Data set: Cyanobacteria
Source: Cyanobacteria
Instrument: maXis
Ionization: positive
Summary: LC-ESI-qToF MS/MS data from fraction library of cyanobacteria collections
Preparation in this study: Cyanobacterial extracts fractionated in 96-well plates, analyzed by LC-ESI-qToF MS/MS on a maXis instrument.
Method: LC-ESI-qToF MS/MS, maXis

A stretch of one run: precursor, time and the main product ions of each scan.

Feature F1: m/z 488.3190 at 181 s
(119.050 44);(123.065 43);(136.981 43);(149.062 41);(197.028 43);(227.191 42);(233.120 44);(247.104 44);(251.127 60);(261.118 42);(337.145 44);(410.227 47);(413.265 100);(414.292 50)

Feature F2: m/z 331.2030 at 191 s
(147.081 10);(165.089 10);(170.820 11);(187.110 10);(188.950 10);(205.127 10);(227.017 10);(227.095 11);(235.885 11);(251.125 100);(252.127 23);(287.195 11);(299.164 13);(329.153 10)

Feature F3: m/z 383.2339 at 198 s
(128.084 8);(144.120 8);(161.041 8);(163.083 8);(176.078 8);(187.023 7);(203.104 100);(204.107 19);(206.009 8);(234.070 7);(248.147 9);(276.169 7);(291.198 8);(307.183 7)

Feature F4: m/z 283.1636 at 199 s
(101.003 9);(145.103 9);(157.100 15);(165.018 11);(167.039 10);(189.010 10);(203.103 100);(204.106 11);(205.135 9);(207.098 13);(221.077 12);(244.085 9);(268.278 13);(281.132 10)

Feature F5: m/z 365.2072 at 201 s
(135.046 17);(165.052 38);(205.080 33);(206.089 23);(207.098 100);(208.100 24);(245.112 29);(261.144 32);(277.109 19);(301.174 17);(317.135 43);(319.151 41);(331.190 17);(363.177 25)

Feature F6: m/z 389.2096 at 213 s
(151.034 13);(152.042 10);(191.068 100);(205.081 14);(227.103 14);(231.099 61);(232.100 15);(245.114 43);(246.117 13);(285.144 37);(286.155 12);(303.117 11);(325.141 16);(343.148 65)

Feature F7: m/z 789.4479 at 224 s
(206.095 3);(253.198 3);(331.157 3);(340.119 3);(361.199 3);(373.231 3);(374.208 3);(437.196 100);(437.253 6);(438.198 18);(439.203 10);(440.203 3);(454.174 3);(710.407 3)

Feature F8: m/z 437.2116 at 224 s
(117.073 75);(121.027 75);(196.076 75);(208.062 78);(233.084 75);(251.131 81);(264.083 74);(273.111 78);(279.103 93);(357.238 78);(363.216 72);(403.210 94);(434.231 94);(435.230 100)

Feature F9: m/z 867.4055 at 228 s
(268.044 3);(375.306 3);(437.192 17);(437.258 3);(438.196 14);(449.211 6);(450.219 4);(451.219 3);(452.796 3);(453.167 100);(454.171 23);(455.165 13);(456.162 7);(710.084 3)

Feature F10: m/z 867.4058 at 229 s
(233.126 2);(258.131 2);(350.246 2);(437.193 14);(438.204 4);(439.201 5);(449.216 4);(453.167 100);(453.244 3);(453.936 2);(454.169 27);(455.167 9);(456.178 3);(555.188 2)

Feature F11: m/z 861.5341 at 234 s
(135.117 7);(190.092 7);(277.142 10);(375.217 6);(427.237 7);(432.254 7);(437.193 39);(438.198 19);(445.253 9);(449.213 12);(451.852 6);(453.168 100);(453.268 7);(454.162 13)

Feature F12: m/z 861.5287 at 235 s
(177.091 11);(229.119 11);(289.150 9);(348.190 9);(377.190 8);(387.209 9);(437.142 9);(437.193 45);(438.200 28);(445.246 10);(449.210 8);(449.256 18);(453.168 100);(454.169 11)

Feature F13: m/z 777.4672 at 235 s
(110.878 5);(167.036 5);(181.086 7);(193.084 5);(199.029 6);(206.063 5);(395.174 5);(415.208 11);(437.195 100);(437.912 5);(438.200 30);(439.208 6);(439.215 7);(483.709 6)

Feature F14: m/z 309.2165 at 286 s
(121.062 36);(149.094 62);(150.093 7);(165.052 10);(165.092 13);(166.096 10);(183.141 7);(194.128 15);(207.097 10);(235.130 100);(236.133 22);(291.191 16);(307.156 7);(307.186 8)

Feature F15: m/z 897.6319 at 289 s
(211.064 59);(229.074 41);(239.094 33);(257.107 15);(307.158 90);(325.168 70);(326.173 21);(331.190 16);(343.179 17);(411.200 19);(479.269 34);(507.301 18);(611.382 100);(612.386 48)

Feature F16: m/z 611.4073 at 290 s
(181.053 17);(211.065 100);(229.075 55);(239.097 29);(247.083 18);(257.104 17);(307.157 98);(308.163 21);(325.169 76);(326.174 18);(343.179 47);(383.167 35);(384.175 13);(479.266 15)

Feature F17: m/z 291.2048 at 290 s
(119.085 57);(159.115 53);(177.131 39);(197.156 37);(205.156 44);(211.065 100);(227.169 40);(228.125 39);(233.153 59);(249.184 75);(250.191 61);(257.188 37);(275.201 68);(289.218 38)

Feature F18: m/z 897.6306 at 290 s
(211.064 75);(229.074 41);(239.096 16);(257.107 13);(307.157 62);(308.162 17);(325.169 43);(326.173 17);(331.185 11);(343.178 18);(383.173 13);(479.268 16);(611.383 100);(612.383 32)

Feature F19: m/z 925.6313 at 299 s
(229.079 59);(307.160 46);(313.175 37);(325.170 45);(331.182 66);(349.169 61);(350.173 29);(355.186 30);(617.393 32);(639.379 100);(640.381 40);(641.393 73);(642.398 37);(922.010 78)

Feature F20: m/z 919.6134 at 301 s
(211.065 57);(229.076 46);(251.096 37);(307.158 56);(325.169 44);(331.158 82);(349.169 100);(367.177 38);(479.267 44);(501.249 35);(611.382 54);(633.363 63);(635.380 47);(639.388 48)

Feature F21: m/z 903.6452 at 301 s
(211.065 9);(215.057 8);(217.081 16);(229.080 36);(307.157 11);(308.159 6);(313.174 32);(314.177 6);(325.167 13);(331.185 100);(332.188 16);(616.374 6);(617.398 58);(618.400 19)

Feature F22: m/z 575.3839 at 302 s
(107.086 10);(143.085 12);(195.188 7);(207.101 9);(212.254 7);(271.072 9);(287.103 9);(288.100 10);(291.194 100);(292.196 15);(293.208 11);(301.233 7);(309.201 32);(325.171 7)

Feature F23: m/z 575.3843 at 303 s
(165.131 10);(169.103 18);(207.098 18);(235.203 9);(251.216 11);(269.208 9);(275.202 15);(285.130 9);(289.108 10);(291.193 100);(292.198 19);(293.194 17);(309.206 32);(371.157 11)

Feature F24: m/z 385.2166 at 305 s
(83.912 4);(149.093 3);(207.099 38);(208.103 4);(211.054 4);(229.085 4);(251.097 3);(255.064 15);(270.994 4);(308.986 4);(309.204 100);(310.209 22);(342.170 4);(383.272 4)

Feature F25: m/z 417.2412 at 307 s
(178.094 7);(179.067 26);(195.094 7);(199.076 8);(219.100 100);(220.104 10);(245.115 49);(259.129 22);(260.130 8);(289.143 8);(313.176 24);(353.169 7);(371.182 19);(372.185 7)

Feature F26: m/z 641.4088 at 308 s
(135.077 12);(207.097 17);(244.061 11);(299.168 14);(309.203 20);(310.215 11);(311.161 36);(313.178 11);(331.191 12);(333.205 11);(339.190 13);(355.181 34);(357.204 100);(358.209 18)

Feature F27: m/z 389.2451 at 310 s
(149.106 7);(177.126 13);(193.085 16);(207.100 23);(235.143 9);(247.129 7);(271.161 9);(301.144 13);(309.205 100);(310.207 28);(311.212 17);(347.183 7);(357.199 11);(387.212 10)

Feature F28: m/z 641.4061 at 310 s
(183.031 17);(195.122 19);(247.128 15);(279.097 16);(292.197 17);(309.202 15);(311.162 37);(312.173 15);(313.176 14);(333.211 19);(339.195 26);(355.182 44);(357.201 100);(358.205 30)

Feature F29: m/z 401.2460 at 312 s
(179.070 45);(183.034 52);(207.099 36);(219.097 100);(220.109 41);(227.106 52);(234.124 36);(274.156 39);(315.155 70);(325.173 38);(341.208 50);(355.194 74);(369.206 56);(399.212 36)

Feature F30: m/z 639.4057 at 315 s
(189.089 12);(230.127 19);(271.132 10);(291.235 12);(337.173 12);(339.162 12);(339.198 26);(341.195 13);(352.145 11);(355.162 18);(357.204 100);(371.150 10);(373.170 11);(515.249 14)

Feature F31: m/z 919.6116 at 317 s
(201.045 51);(209.047 49);(241.073 50);(249.078 44);(349.094 83);(349.168 91);(461.243 44);(473.216 90);(475.253 45);(597.338 48);(633.362 95);(634.367 51);(639.386 100);(677.966 51)

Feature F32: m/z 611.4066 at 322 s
(165.022 26);(166.022 12);(183.033 60);(201.043 51);(224.061 13);(290.146 14);(307.158 100);(308.162 16);(309.201 14);(325.167 77);(340.128 11);(343.179 28);(451.230 17);(575.370 12)

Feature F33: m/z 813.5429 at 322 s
(179.066 31);(219.098 32);(219.135 11);(259.128 30);(260.138 15);(273.143 11);(334.181 15);(345.205 13);(371.182 20);(372.186 17);(413.260 12);(417.224 100);(418.229 36);(811.533 12)

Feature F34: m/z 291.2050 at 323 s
(85.997 46);(97.103 46);(137.128 41);(141.087 42);(149.023 44);(150.988 42);(160.133 100);(161.141 43);(183.035 56);(229.124 40);(273.211 99);(274.224 41);(275.201 98);(289.174 75)

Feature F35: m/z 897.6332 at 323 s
(183.033 72);(201.046 42);(307.158 100);(308.160 18);(325.169 61);(326.170 18);(343.178 19);(451.237 59);(452.241 14);(575.362 25);(593.373 31);(594.375 13);(611.383 42);(612.385 17)

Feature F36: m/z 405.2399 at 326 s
(163.112 14);(165.019 11);(165.051 30);(169.017 12);(179.071 20);(183.034 15);(205.086 100);(208.097 11);(287.163 24);(309.203 38);(317.137 25);(360.663 26);(402.246 11);(403.243 13)

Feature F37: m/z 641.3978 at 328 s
(179.068 23);(183.036 6);(190.097 9);(191.067 7);(213.127 9);(231.099 30);(309.202 40);(339.194 42);(340.193 8);(355.162 10);(357.205 100);(358.207 22);(373.166 6);(639.377 7)

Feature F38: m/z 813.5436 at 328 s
(179.068 35);(195.100 10);(199.118 11);(219.100 23);(233.116 13);(277.132 14);(286.156 11);(317.176 13);(331.149 21);(373.162 14);(383.220 12);(417.226 100);(418.227 39);(419.232 26)

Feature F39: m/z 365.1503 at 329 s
(161.137 40);(165.025 100);(165.059 41);(169.121 36);(174.106 40);(181.113 44);(183.033 83);(193.117 35);(247.136 38);(299.192 39);(309.126 41);(323.136 52);(341.137 36);(363.216 54)

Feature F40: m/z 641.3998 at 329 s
(179.068 18);(191.067 30);(192.071 7);(213.126 11);(231.098 21);(271.132 9);(309.202 32);(310.204 7);(339.192 20);(353.221 7);(355.161 10);(357.204 100);(358.207 21);(639.380 7)

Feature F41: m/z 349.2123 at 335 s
(130.078 34);(146.026 35);(195.086 32);(209.192 35);(213.134 32);(251.166 32);(291.164 35);(308.217 45);(333.205 32);(343.228 35);(347.151 33);(347.183 39);(347.215 43);(347.254 100)

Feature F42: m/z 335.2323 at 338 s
(45.983 7);(135.080 11);(165.051 18);(166.056 12);(173.078 8);(193.056 8);(206.128 100);(207.129 17);(221.120 8);(238.111 8);(247.128 14);(317.202 12);(333.177 11);(333.207 9)

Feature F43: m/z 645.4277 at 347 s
(195.102 10);(207.101 26);(229.077 6);(247.134 13);(248.132 6);(305.176 6);(317.207 10);(331.192 5);(332.189 6);(335.219 100);(336.225 14);(337.223 13);(365.134 17);(366.141 6)

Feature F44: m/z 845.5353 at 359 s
(177.090 67);(193.083 50);(229.124 44);(259.132 83);(277.144 52);(289.142 65);(327.187 55);(329.167 44);(345.169 56);(361.162 44);(397.194 44);(445.260 77);(629.389 50);(843.485 100)

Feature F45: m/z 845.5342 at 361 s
(121.067 48);(189.088 100);(201.086 36);(243.135 37);(245.107 81);(261.110 46);(261.147 54);(277.134 85);(313.177 36);(382.234 35);(443.232 55);(595.385 37);(841.433 40);(843.480 59)

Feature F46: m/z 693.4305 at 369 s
(181.095 7);(186.078 7);(190.096 10);(207.101 8);(231.099 31);(341.211 9);(357.177 11);(359.220 100);(360.224 17);(361.224 10);(383.224 16);(411.253 7);(419.238 9);(591.381 7)

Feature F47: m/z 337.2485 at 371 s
(131.085 13);(148.087 11);(149.094 100);(149.128 11);(150.101 21);(193.117 12);(194.127 31);(205.081 17);(223.129 16);(235.130 40);(263.165 15);(301.217 19);(319.227 21);(335.126 71)

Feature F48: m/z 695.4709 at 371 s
(179.068 11);(190.096 11);(217.085 16);(231.099 25);(335.125 10);(341.210 13);(359.218 100);(360.220 30);(361.212 11);(363.194 13);(365.211 10);(381.197 19);(383.220 24);(401.229 10)

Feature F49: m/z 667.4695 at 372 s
(223.102 18);(227.099 19);(239.095 91);(257.106 58);(275.119 36);(335.125 20);(335.189 68);(353.199 100);(354.205 20);(369.187 26);(371.212 29);(439.236 26);(535.336 19);(631.420 21)

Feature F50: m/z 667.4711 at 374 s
(223.102 12);(239.095 100);(240.097 34);(257.105 61);(258.106 16);(275.117 16);(335.123 11);(335.189 78);(336.193 11);(353.200 84);(354.198 13);(371.209 25);(439.236 33);(535.335 30)

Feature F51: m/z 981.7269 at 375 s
(239.096 100);(257.106 83);(275.117 19);(335.190 89);(336.191 20);(353.200 99);(359.215 27);(371.212 33);(439.237 27);(535.331 33);(536.333 14);(667.446 89);(668.448 44);(669.447 13)

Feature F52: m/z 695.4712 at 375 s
(191.069 45);(192.067 11);(257.112 20);(337.233 20);(338.234 10);(341.207 13);(359.218 62);(360.220 30);(363.192 18);(365.207 16);(381.198 36);(383.211 100);(385.244 13);(419.239 14)

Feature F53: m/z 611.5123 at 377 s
(113.097 9);(135.117 12);(165.127 10);(169.124 8);(187.149 10);(235.124 10);(236.130 8);(261.226 10);(279.231 43);(280.234 13);(301.140 100);(319.228 11);(337.238 47);(497.382 15)

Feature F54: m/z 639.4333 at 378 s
(130.034 41);(137.132 60);(185.085 40);(200.152 40);(239.093 61);(255.093 45);(301.139 82);(320.228 60);(321.204 100);(338.238 64);(353.199 78);(359.219 45);(363.219 40);(371.202 45)

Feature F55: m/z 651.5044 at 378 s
(149.093 5);(235.131 33);(236.133 5);(319.223 3);(337.235 100);(338.239 22);(339.239 3)

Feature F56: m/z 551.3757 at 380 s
(129.079 47);(184.108 43);(214.166 43);(215.094 46);(235.127 100);(236.142 50);(237.082 41);(239.100 48);(257.101 73);(353.198 52);(357.171 50);(426.214 52);(525.282 42);(535.316 71)

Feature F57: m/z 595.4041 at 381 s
(131.083 68);(155.067 50);(177.126 77);(209.155 76);(239.094 63);(278.124 59);(279.229 98);(309.206 50);(319.218 88);(335.189 80);(354.195 59);(421.372 51);(521.285 50);(593.470 100)

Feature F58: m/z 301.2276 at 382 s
(95.084 52);(117.069 51);(119.085 44);(129.068 48);(145.100 55);(161.101 41);(189.161 53);(191.107 69);(201.129 40);(243.213 39);(267.212 54);(274.195 41);(283.204 100);(285.219 71)

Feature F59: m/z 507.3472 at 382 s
(109.104 40);(125.096 52);(133.100 41);(139.074 46);(141.104 44);(142.058 60);(155.082 69);(193.162 44);(215.088 40);(253.104 44);(279.234 41);(289.081 45);(335.189 100);(382.197 45)

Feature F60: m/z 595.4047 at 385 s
(129.022 47);(144.094 49);(157.098 47);(170.047 47);(176.044 48);(241.122 56);(298.257 100);(301.217 64);(415.367 46);(435.164 48);(510.275 49);(554.838 54);(576.482 53);(593.494 67)

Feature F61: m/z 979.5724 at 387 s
(211.063 100);(229.076 57);(230.077 20);(241.153 15);(243.095 16);(273.149 15);(335.188 66);(336.198 19);(353.199 60);(383.177 37);(384.173 23);(507.301 31);(667.442 85);(668.448 42)

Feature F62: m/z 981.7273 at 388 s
(211.063 63);(229.074 56);(230.078 18);(241.074 16);(335.188 100);(336.189 19);(353.199 99);(354.200 21);(371.209 17);(383.173 26);(507.300 53);(667.445 75);(668.446 47);(979.534 39)

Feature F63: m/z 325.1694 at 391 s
(143.085 74);(180.070 47);(181.071 53);(197.143 47);(205.124 50);(211.065 64);(211.108 46);(225.130 48);(227.149 53);(229.072 88);(278.024 49);(296.130 46);(322.653 49);(323.213 100)

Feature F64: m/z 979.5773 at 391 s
(211.065 56);(229.074 28);(295.134 20);(335.190 100);(336.191 40);(353.198 82);(354.202 23);(379.191 21);(383.174 36);(479.242 28);(507.298 58);(631.422 25);(667.449 54);(668.441 30)

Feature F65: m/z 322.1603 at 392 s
(171.065 16);(174.046 7);(180.068 19);(181.070 7);(189.074 8);(211.064 12);(229.072 8);(270.088 7);(277.298 8);(279.104 7);(319.049 20);(319.223 12);(320.058 100);(320.227 15)

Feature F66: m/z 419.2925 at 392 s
(124.050 36);(206.088 31);(207.094 35);(219.100 48);(247.130 30);(251.092 35);(291.120 48);(337.236 75);(338.236 100);(341.206 52);(359.216 38);(385.232 53);(386.241 43);(417.229 44)

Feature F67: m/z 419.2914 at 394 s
(105.070 77);(166.071 55);(179.073 70);(203.111 56);(206.072 59);(208.105 61);(219.099 100);(251.086 82);(265.087 69);(267.178 62);(287.157 92);(335.190 93);(338.232 57);(341.208 63)

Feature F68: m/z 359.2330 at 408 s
(135.098 12);(195.098 16);(203.125 12);(223.133 16);(231.136 65);(232.141 20);(262.311 13);(267.181 12);(272.172 100);(289.177 13);(313.177 99);(314.184 23);(330.184 14);(341.206 18)

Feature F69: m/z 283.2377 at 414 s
(95.083 43);(97.103 27);(121.099 39);(125.095 28);(129.128 29);(153.091 56);(155.109 57);(171.162 35);(183.100 28);(194.064 29);(215.181 37);(225.084 47);(251.202 100);(268.309 29)

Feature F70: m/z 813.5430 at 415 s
(217.118 75);(229.122 100);(235.094 65);(259.133 90);(313.223 80);(315.191 65);(323.203 68);(325.225 70);(343.193 77);(397.238 65);(411.248 72);(414.261 76);(809.450 72);(811.485 66)

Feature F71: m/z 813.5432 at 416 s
(177.091 65);(229.125 53);(241.153 52);(296.150 57);(325.225 63);(327.196 100);(340.136 64);(391.194 53);(393.212 74);(481.286 57);(495.301 64);(767.490 51);(811.415 50);(811.494 66)

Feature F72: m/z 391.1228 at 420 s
(124.085 37);(181.084 40);(217.083 38);(236.126 38);(236.157 44);(243.175 39);(260.138 45);(323.215 100);(345.201 68);(352.149 39);(380.661 37);(388.288 53);(389.244 42);(389.257 51)

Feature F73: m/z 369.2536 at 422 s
(139.078 26);(166.073 36);(188.095 23);(204.114 29);(205.082 100);(213.126 36);(243.063 35);(245.116 59);(277.177 73);(285.145 58);(327.196 29);(327.222 35);(331.244 26);(334.654 29)

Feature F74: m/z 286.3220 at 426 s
(133.096 16);(136.111 20);(141.125 19);(156.112 17);(183.222 16);(207.202 21);(211.088 17);(234.183 18);(246.136 16);(268.294 26);(283.011 16);(284.196 17);(284.296 34);(284.329 100)

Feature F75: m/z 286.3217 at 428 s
(95.084 20);(109.094 20);(111.119 20);(124.972 22);(130.069 21);(140.103 18);(167.021 26);(171.120 19);(202.168 21);(227.137 24);(238.115 19);(268.304 46);(284.289 23);(284.329 100)

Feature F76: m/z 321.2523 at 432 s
(107.087 15);(143.080 15);(146.106 16);(147.120 15);(161.052 16);(162.974 15);(193.083 100);(237.134 19);(265.204 18);(285.127 15);(303.262 15);(319.049 17);(319.168 25);(319.221 30)

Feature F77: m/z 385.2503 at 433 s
(91.056 11);(177.088 23);(181.089 10);(244.170 11);(257.151 52);(298.191 100);(299.195 10);(315.189 27);(323.195 10);(328.166 11);(339.193 24);(346.184 11);(360.178 11);(367.222 22)

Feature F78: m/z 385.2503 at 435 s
(177.086 11);(181.087 15);(217.119 17);(257.151 57);(258.155 16);(273.182 11);(297.179 17);(298.189 100);(299.196 11);(315.196 15);(339.194 39);(340.195 15);(367.222 30);(368.233 11)

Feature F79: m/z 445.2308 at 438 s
(111.048 6);(177.015 6);(179.083 7);(189.090 7);(191.109 7);(284.200 6);(301.147 6);(304.083 8);(305.153 8);(340.142 100);(341.150 30);(366.283 7);(443.300 9);(443.333 13)

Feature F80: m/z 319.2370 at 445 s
(133.112 27);(145.099 26);(147.117 26);(173.132 41);(187.111 27);(203.141 27);(210.163 26);(220.105 27);(257.199 31);(261.187 31);(275.201 100);(285.227 39);(300.181 27);(303.233 38)

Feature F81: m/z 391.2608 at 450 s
(143.085 43);(192.134 45);(206.148 43);(226.127 43);(262.175 94);(277.175 43);(282.160 43);(291.196 43);(323.201 58);(323.255 100);(345.228 43);(353.170 71);(371.257 43);(389.243 67)

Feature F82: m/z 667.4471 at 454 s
(133.106 6);(166.097 8);(177.121 8);(207.099 13);(231.092 6);(271.094 29);(319.226 11);(337.235 28);(338.245 9);(353.174 100);(354.174 22);(355.180 6);(355.221 8);(373.247 6)

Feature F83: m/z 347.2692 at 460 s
(105.070 35);(113.064 32);(118.072 31);(144.086 35);(180.070 30);(185.137 34);(213.136 29);(267.163 100);(268.166 39);(285.172 36);(294.177 34);(303.186 37);(326.250 31);(345.238 50)

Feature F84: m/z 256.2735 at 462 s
(54.080 84);(109.104 76);(129.038 78);(145.137 78);(158.158 84);(181.033 81);(181.158 76);(190.169 90);(199.109 100);(202.190 95);(213.072 79);(215.750 94);(232.137 86);(234.112 76)

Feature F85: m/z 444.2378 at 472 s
(96.982 41);(110.033 55);(123.044 30);(208.144 54);(223.127 62);(231.147 35);(272.104 100);(273.107 41);(274.105 41);(293.179 40);(311.188 35);(346.239 49);(367.236 31);(401.145 30)

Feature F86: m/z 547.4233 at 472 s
(161.097 7);(292.283 6);(293.178 100);(294.185 14);(311.189 43);(312.194 7);(329.203 9);(330.210 7);(389.397 7);(450.141 6);(477.271 6);(501.323 7);(520.440 8);(545.363 14)

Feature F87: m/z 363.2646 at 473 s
(155.008 7);(233.149 7);(234.160 94);(235.133 33);(235.163 10);(245.148 7);(261.144 18);(263.163 8);(275.163 100);(276.166 15);(311.191 8);(345.238 18);(346.246 17);(361.239 9)

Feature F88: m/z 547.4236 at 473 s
(249.165 7);(255.230 8);(281.133 7);(293.180 100);(294.184 23);(295.181 8);(300.209 8);(310.075 7);(311.188 62);(312.195 11);(313.199 11);(329.199 12);(545.365 10);(545.435 9)

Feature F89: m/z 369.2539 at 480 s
(171.099 24);(260.172 25);(262.189 24);(268.171 27);(291.188 24);(293.175 25);(299.190 100);(300.206 26);(326.736 24);(327.232 38);(328.223 29);(329.245 50);(346.243 30);(367.445 25)

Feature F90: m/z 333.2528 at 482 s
(105.077 31);(111.115 24);(119.089 25);(161.133 33);(175.149 26);(183.116 24);(195.144 25);(215.140 34);(239.242 25);(246.114 25);(267.211 42);(285.222 60);(311.187 37);(331.264 100)

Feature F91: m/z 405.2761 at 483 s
(110.981 37);(179.107 39);(183.028 37);(187.075 34);(231.114 38);(249.132 66);(281.184 64);(299.189 100);(304.900 37);(307.222 48);(327.190 40);(333.243 34);(347.188 37);(386.239 36)
